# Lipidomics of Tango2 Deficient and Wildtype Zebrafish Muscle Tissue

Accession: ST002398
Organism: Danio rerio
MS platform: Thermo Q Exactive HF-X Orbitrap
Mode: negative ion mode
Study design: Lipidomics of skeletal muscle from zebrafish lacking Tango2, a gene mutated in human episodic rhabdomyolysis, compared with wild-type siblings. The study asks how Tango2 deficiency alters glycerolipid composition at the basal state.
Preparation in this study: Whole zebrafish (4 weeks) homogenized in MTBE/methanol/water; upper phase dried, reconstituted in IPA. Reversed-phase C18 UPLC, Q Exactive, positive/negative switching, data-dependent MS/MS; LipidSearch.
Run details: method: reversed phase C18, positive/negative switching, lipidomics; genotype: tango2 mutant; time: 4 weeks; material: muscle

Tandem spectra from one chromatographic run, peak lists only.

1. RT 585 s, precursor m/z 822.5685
279.234, 100; 335.259, 42; 78.958, 13; 60.930, 11; 327.233, 9; 701.836, 8; 452.311, 7; 385.886, 5; 532.290, 5

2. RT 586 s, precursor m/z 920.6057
303.233, 100; 349.275, 49; 702.162, 11; 259.244, 10; 745.221, 8; 745.051, 7; 574.361, 7

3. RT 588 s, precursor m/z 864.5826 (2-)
710.311, 100; 435.017, 95; 710.454, 93; 436.022, 60; 329.245, 59; 327.230, 47; 122.863, 47

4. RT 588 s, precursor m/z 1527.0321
255.233, 100; 327.234, 54; 288.293, 43; 710.478, 28; 283.242, 28; 256.235, 22; 301.650, 15; 328.236, 15; 241.215, 14; 763.522, 10; 140.012, 9; 762.513, 9; 984.823, 8; 152.995, 8; 289.294, 8; 252.536, 8; 114.839, 7

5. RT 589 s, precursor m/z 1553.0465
281.249, 100; 327.234, 95; 255.233, 83; 283.242, 35; 328.234, 31; 301.655, 26; 140.011, 23; 288.291, 18; 1275.180, 14; 256.236, 14; 412.822, 14; 741.549, 13; 158.132, 13; 371.895, 13; 408.075, 12; 115.784, 11

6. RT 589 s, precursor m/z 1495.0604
255.233, 100; 327.233, 70; 281.249, 57; 283.244, 35; 328.238, 30; 709.734, 21; 256.234, 20; 140.011, 16; 284.247, 15; 196.037, 14; 762.518, 14; 282.252, 13; 763.523, 8; 452.280, 7; 286.266, 7; 740.713, 7; 1174.513, 7; 518.369, 6; 327.199, 6

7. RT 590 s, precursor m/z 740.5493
288.293, 100; 241.218, 39; 740.545, 11; 78.958, 8; 152.995, 8; 60.930, 6; 255.233, 5; 60.933, 3; 701.587, 3; 277.217, 3; 171.007, 3; 287.285, 2; 86.038, 2

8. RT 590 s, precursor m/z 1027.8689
710.131, 100; 699.601, 54; 714.186, 37; 299.259, 36; 540.751, 36; 139.932, 35; 136.133, 32

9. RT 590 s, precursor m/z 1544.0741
255.234, 100; 327.234, 75; 283.244, 34; 762.513, 22; 140.012, 12; 452.279, 12; 710.162, 11; 196.037, 10; 301.713, 10; 229.195, 6; 975.007, 4; 133.914, 4; 118.353, 3; 156.845, 3; 120.687, 3; 361.690, 3; 189.076, 3

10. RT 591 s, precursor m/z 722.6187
78.958, 100; 168.043, 74; 722.619, 36; 60.931, 2

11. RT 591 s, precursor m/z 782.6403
78.958, 100; 168.043, 76; 722.620, 52; 60.931, 8; 303.233, 6; 152.995, 5; 702.030, 4; 281.250, 4; 277.220, 3; 283.265, 3; 698.997, 3; 99.988, 3; 60.939, 3; 384.443, 3; 244.920, 3; 328.299, 3; 315.154, 3; 144.092, 2; 58.893, 2

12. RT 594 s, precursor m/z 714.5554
59.013, 100; 89.023, 93; 71.013, 44; 101.024, 40; 534.490, 24; 119.034, 23; 113.024, 21; 60.933, 11; 85.029, 8; 179.056, 8; 252.235, 6; 552.498, 5; 714.558, 5; 253.254, 5; 516.492, 4; 166.832, 4; 702.165, 4; 324.292, 4; 416.403, 4; 147.101, 3; 240.805, 3; 208.206, 3

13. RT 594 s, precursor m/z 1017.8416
763.882, 100; 702.211, 100; 188.793, 95; 182.234, 88; 242.204, 88; 163.895, 83; 223.964, 82

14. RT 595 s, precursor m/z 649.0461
649.047, 100; 435.022, 21; 60.933, 5; 629.041, 3; 580.055, 3; 213.015, 3; 347.012, 2; 435.083, 2; 387.029, 2; 99.857, 1

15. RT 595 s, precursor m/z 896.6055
279.234, 100; 349.275, 41; 100.933, 7; 158.976, 6; 78.958, 6; 115.920, 5; 701.977, 5; 168.043, 4; 836.584, 4; 224.070, 3; 383.034, 3; 126.957, 3; 159.021, 3; 122.886, 2; 77.901, 2

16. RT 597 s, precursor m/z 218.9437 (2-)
174.990, 100; 199.000, 59; 198.982, 45; 178.993, 43; 170.987, 29; 175.037, 20; 190.991, 20; 132.990, 18; 60.930, 18; 154.992, 15; 199.017, 11; 179.009, 11; 171.003, 10; 142.192, 10; 60.933, 10; 65.520, 9; 173.178, 9; 102.823, 9; 142.991, 9; 195.836, 8; 159.040, 8; 89.942, 8

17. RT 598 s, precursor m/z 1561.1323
255.233, 100; 279.233, 100; 280.237, 29; 256.236, 22; 742.544, 20; 743.554, 19; 253.215, 15; 281.245, 14; 710.406, 13; 710.279, 8; 255.204, 7; 279.201, 6; 610.257, 5; 862.044, 5; 453.836, 5; 545.906, 5; 312.901, 5; 288.698, 5; 144.615, 5; 108.297, 4; 125.291, 4

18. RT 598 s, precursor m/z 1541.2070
168.043, 100; 722.617, 95; 723.623, 88; 710.348, 27; 279.232, 24; 301.655, 24; 255.233, 23; 1283.765, 11; 712.232, 9; 614.325, 8; 260.689, 8; 115.608, 8; 269.607, 8

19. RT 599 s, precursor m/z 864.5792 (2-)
269.249, 100; 327.229, 62; 435.021, 32; 283.242, 29; 436.020, 27; 804.560, 21; 581.047, 19; 701.824, 19

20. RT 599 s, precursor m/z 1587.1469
279.234, 100; 255.233, 46; 281.250, 42; 280.236, 31; 743.554, 10; 301.710, 9; 282.251, 8; 711.499, 8; 742.547, 8; 256.234, 8; 769.559, 7; 168.043, 6; 768.565, 5; 1426.138, 3; 250.145, 3; 224.070, 3; 253.216, 3; 420.078, 3; 261.463, 3; 236.902, 3; 251.376, 3; 305.735, 3

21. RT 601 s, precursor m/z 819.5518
61.987, 100; 279.233, 9; 281.249, 8; 280.237, 6; 255.234, 5; 282.251, 5; 60.929, 4; 78.958, 3; 702.450, 3; 770.558, 2

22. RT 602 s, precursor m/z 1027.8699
699.609, 100; 701.823, 94; 703.009, 62; 689.008, 60; 289.914, 55; 220.015, 54

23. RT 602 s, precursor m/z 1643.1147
283.265, 100; 885.555, 99; 241.012, 63; 303.235, 50; 152.995, 33; 581.312, 20; 711.742, 18; 419.255, 15; 301.651, 14; 223.001, 11; 259.023, 10; 297.037, 8; 1489.425, 6; 346.687, 6; 291.647, 6; 252.476, 6; 225.274, 5; 746.283, 5

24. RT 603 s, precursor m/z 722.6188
78.958, 100; 168.043, 70; 722.618, 39; 279.234, 12; 301.217, 6; 60.933, 6; 702.017, 3; 449.316, 2; 277.217, 2; 59.013, 2

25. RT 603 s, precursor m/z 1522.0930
303.233, 100; 281.249, 48; 255.233, 43; 275.201, 15; 710.430, 15; 283.263, 14; 140.012, 13; 764.534, 12; 279.231, 12; 259.242, 11; 241.217, 9; 329.249, 7; 303.198, 7; 478.296, 6; 492.702, 5; 738.519, 5; 176.643, 5; 452.278, 5; 196.037, 5; 549.714, 4; 704.532, 4; 334.708, 4

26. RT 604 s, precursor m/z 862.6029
213.014, 100; 701.829, 84; 60.931, 78; 60.934, 70; 602.194, 53; 576.254, 52; 819.695, 46; 131.939, 44

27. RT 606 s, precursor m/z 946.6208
329.250, 100; 349.276, 97; 285.259, 23; 78.958, 14; 574.364, 10; 168.043, 9; 886.592, 9; 379.326, 6; 86.867, 6; 746.341, 6; 184.787, 6; 267.264, 6

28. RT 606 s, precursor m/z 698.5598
59.013, 100; 89.023, 82; 101.024, 55; 71.013, 46; 119.034, 32; 536.507, 28; 113.024, 28; 280.266, 22; 255.234, 13; 237.224, 12; 254.250, 9; 85.028, 8; 60.934, 7; 279.234, 6; 83.012, 6; 78.958, 6; 280.236, 5; 73.028, 5; 160.889, 4; 309.226, 4; 80.924, 4; 124.089, 4

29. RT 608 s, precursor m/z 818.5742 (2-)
281.249, 100; 329.249, 32; 255.233, 13; 285.260, 10; 78.958, 9; 301.217, 8; 309.281, 8; 168.043, 7; 224.069, 7; 279.234, 7; 355.267, 6; 59.013, 4; 282.253, 3; 701.653, 3; 506.327, 2; 818.576, 2; 231.213, 2; 60.934, 2

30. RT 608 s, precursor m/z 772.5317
329.250, 100; 327.235, 51; 78.958, 38; 285.260, 26; 283.243, 26; 140.012, 23; 460.282, 22; 301.702, 20; 59.013, 20; 462.298, 17; 701.638, 13; 444.289, 13; 60.933, 13; 281.249, 12; 196.038, 10; 56.051, 6

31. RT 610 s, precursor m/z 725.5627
78.958, 100; 168.043, 81; 725.562, 33; 60.932, 3; 305.252, 3; 701.999, 2; 255.233, 2; 60.935, 2

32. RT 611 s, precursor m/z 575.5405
266.251, 100; 529.534, 95; 60.934, 73; 244.268, 43; 289.035, 42; 145.817, 30; 169.146, 29; 115.955, 27; 172.869, 26

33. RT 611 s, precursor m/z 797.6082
288.293, 100; 241.218, 37; 303.236, 6; 737.582, 5; 78.958, 5; 60.930, 4; 283.265, 3; 168.043, 3; 702.538, 3; 466.293, 3; 152.996, 2

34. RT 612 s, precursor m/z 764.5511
241.218, 100; 255.233, 75; 303.233, 23; 281.249, 17; 704.522, 9; 60.934, 9; 301.709, 7; 301.219, 6; 701.450, 5; 227.204, 5; 78.958, 5; 255.263, 4; 140.011, 3; 168.043, 3; 316.106, 3

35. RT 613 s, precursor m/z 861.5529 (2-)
861.560, 100; 283.265, 76; 279.233, 64; 241.013, 46; 419.256, 16; 434.021, 14; 152.995, 13; 581.308, 12; 223.000, 10; 701.324, 10; 400.974, 9; 216.399, 9; 169.673, 8; 209.098, 8; 554.959, 8; 221.817, 8

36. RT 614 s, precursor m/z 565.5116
60.934, 100; 538.601, 39; 195.112, 32; 288.056, 30; 85.055, 27

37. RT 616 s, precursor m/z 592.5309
61.987, 100; 60.935, 11; 60.932, 9; 301.713, 9; 444.998, 6; 550.530, 6; 342.128, 5; 151.195, 5; 127.040, 5; 442.357, 5; 290.125, 5

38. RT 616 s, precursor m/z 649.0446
649.047, 100; 435.024, 21; 629.042, 4; 580.050, 3; 213.013, 3; 73.029, 3; 347.014, 2; 301.701, 2; 60.931, 2; 60.928, 2; 367.024, 2; 387.025, 1; 327.005, 1; 514.714, 1; 592.592, 1; 257.096, 1

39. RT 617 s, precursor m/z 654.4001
142.875, 100; 125.873, 55; 141.868, 23; 654.399, 23; 103.919, 16; 157.863, 13; 175.920, 10; 149.904, 8; 373.147, 8; 159.878, 8; 377.145, 6; 372.142, 5; 618.425, 4; 147.925, 4; 60.932, 4; 141.911, 4; 60.936, 3; 133.910, 2; 599.099, 2; 625.440, 2; 590.467, 2

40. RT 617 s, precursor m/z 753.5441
241.218, 100; 152.995, 45; 78.958, 35; 288.293, 31; 377.210, 25; 303.233, 10; 269.249, 9; 60.930, 8; 395.220, 7; 666.509, 7; 270.252, 7; 304.237, 7; 424.284, 5; 59.013, 4; 277.219, 4; 96.968, 4; 701.382, 4; 89.023, 3; 471.693, 3; 69.031, 3

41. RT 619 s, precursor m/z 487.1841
259.107, 100; 73.040, 70; 487.183, 69; 85.040, 9; 173.058, 7; 426.986, 5; 301.118, 3; 386.985, 3; 302.987, 2; 129.824, 2; 226.260, 2; 291.365, 2

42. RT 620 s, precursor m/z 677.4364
473.284, 100; 255.234, 16; 256.237, 11; 227.202, 9; 228.205, 5; 60.933, 5; 653.301, 3; 299.027, 3; 631.990, 3; 592.501, 3; 623.431, 2; 109.864, 2; 473.026, 2

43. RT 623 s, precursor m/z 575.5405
266.249, 100; 529.534, 84; 347.365, 45; 342.135, 43

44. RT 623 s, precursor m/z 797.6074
288.293, 100; 241.217, 36; 737.585, 8; 60.933, 7; 168.043, 6; 288.328, 5; 78.958, 5; 702.674, 5; 650.746, 3; 492.126, 3; 335.259, 3; 216.754, 3; 65.886, 3; 92.877, 2

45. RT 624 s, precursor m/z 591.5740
591.574, 100; 60.934, 2; 247.839, 1; 287.354, 1

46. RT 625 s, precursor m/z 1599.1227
255.233, 100; 329.250, 87; 301.218, 38; 283.265, 37; 330.253, 30; 285.259, 21; 256.236, 17; 764.530, 15; 452.278, 14; 765.535, 14; 196.038, 12; 140.012, 12; 231.212, 6; 257.227, 6; 702.212, 6; 255.206, 6; 329.211, 5; 333.894, 4; 136.878, 4; 152.793, 4; 190.569, 4; 113.599, 4

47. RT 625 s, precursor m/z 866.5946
269.250, 100; 329.249, 97; 285.259, 26; 712.194, 16; 60.941, 15; 712.331, 14; 78.958, 13; 60.944, 12; 229.131, 10; 144.925, 8; 295.926, 7

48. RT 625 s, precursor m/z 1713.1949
283.268, 100; 327.234, 83; 819.575, 28; 818.571, 28; 328.236, 22; 284.266, 21; 508.341, 13; 168.043, 8; 224.069, 6; 283.232, 6; 701.970, 5; 229.195, 4; 227.880, 3; 738.049, 3; 241.194, 3

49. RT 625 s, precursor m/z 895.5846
702.352, 100; 362.065, 91; 249.261, 88; 284.005, 87; 358.791, 85; 353.734, 84; 76.080, 82; 243.121, 79; 153.099, 78

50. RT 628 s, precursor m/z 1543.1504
288.293, 100; 241.218, 37; 709.551, 9; 287.286, 5; 438.264, 3; 140.011, 3; 196.038, 2

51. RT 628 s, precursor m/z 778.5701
255.233, 100; 241.218, 20; 269.250, 19; 288.293, 18; 303.233, 16; 289.297, 15; 329.249, 12; 295.265, 9; 78.958, 8; 718.539, 6; 60.931, 6; 242.223, 5; 61.987, 5; 140.012, 5; 701.441, 4; 168.043, 3; 480.309, 3; 701.562, 2; 502.834, 2; 563.650, 2; 331.263, 2; 224.068, 2

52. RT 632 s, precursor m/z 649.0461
649.046, 100; 435.023, 22; 629.041, 4; 60.934, 4; 213.015, 3; 580.050, 2; 367.019, 2; 429.062, 2; 347.012, 2; 521.021, 2; 586.052, 1; 434.013, 1; 575.352, 1; 341.943, 1; 223.009, 1; 202.096, 1

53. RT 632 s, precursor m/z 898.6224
281.249, 100; 349.276, 32; 701.228, 7; 78.958, 5; 729.846, 3; 170.001, 3; 894.362, 3; 224.820, 3

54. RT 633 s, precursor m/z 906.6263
281.250, 100; 311.297, 91; 327.234, 54; 357.281, 45; 349.278, 36; 78.959, 27; 392.104, 26

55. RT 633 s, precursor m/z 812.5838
255.233, 100; 349.276, 51; 78.958, 6; 168.043, 5; 224.070, 3

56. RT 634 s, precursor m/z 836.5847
283.265, 100; 152.995, 81; 78.958, 76; 284.269, 64; 329.249, 35; 285.271, 32; 702.227, 17; 153.999, 14; 419.259, 12; 60.933, 11; 421.263, 10; 60.936, 10; 327.236, 10; 464.313, 9; 348.275, 8; 209.168, 8; 195.943, 8; 383.343, 8; 185.900, 7

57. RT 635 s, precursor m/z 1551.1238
283.262, 100; 327.234, 88; 328.234, 30; 284.266, 28; 301.651, 20; 140.011, 19; 791.542, 17; 790.539, 17; 196.038, 15; 710.737, 15; 480.308, 14; 229.196, 10; 1097.987, 9; 538.967, 8; 169.695, 7; 252.123, 7; 245.871, 6

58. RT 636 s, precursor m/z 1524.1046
283.268, 100; 327.233, 75; 790.542, 25; 140.011, 17; 480.312, 15; 196.037, 12; 283.236, 10; 229.196, 5; 702.400, 4; 702.515, 4; 255.231, 3; 107.904, 3; 303.482, 3; 130.146, 3; 137.289, 3; 239.889, 3; 135.295, 2

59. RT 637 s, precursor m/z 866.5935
329.249, 100; 269.248, 92; 60.934, 36; 806.559, 24; 702.095, 19; 285.260, 18; 60.937, 16; 556.842, 14; 341.260, 13; 299.121, 13; 132.842, 13; 120.127, 12

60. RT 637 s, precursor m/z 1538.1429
255.233, 100; 281.249, 43; 718.544, 12; 744.556, 12; 711.069, 6; 301.651, 4; 168.043, 3; 480.313, 2

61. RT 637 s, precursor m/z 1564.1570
281.249, 100; 255.233, 69; 744.558, 22; 711.156, 4; 480.311, 4; 224.069, 3; 168.043, 3

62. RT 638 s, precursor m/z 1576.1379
283.268, 100; 327.234, 96; 790.543, 34; 480.312, 15; 309.279, 15; 140.012, 13; 709.720, 10; 709.866, 10; 196.037, 10; 281.248, 7; 117.246, 6; 1514.248, 5; 412.844, 5; 133.313, 5; 240.746, 5; 177.981, 4; 177.168, 4; 185.791, 4

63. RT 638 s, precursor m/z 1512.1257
255.233, 100; 718.541, 16; 709.855, 4; 224.069, 3; 329.248, 2
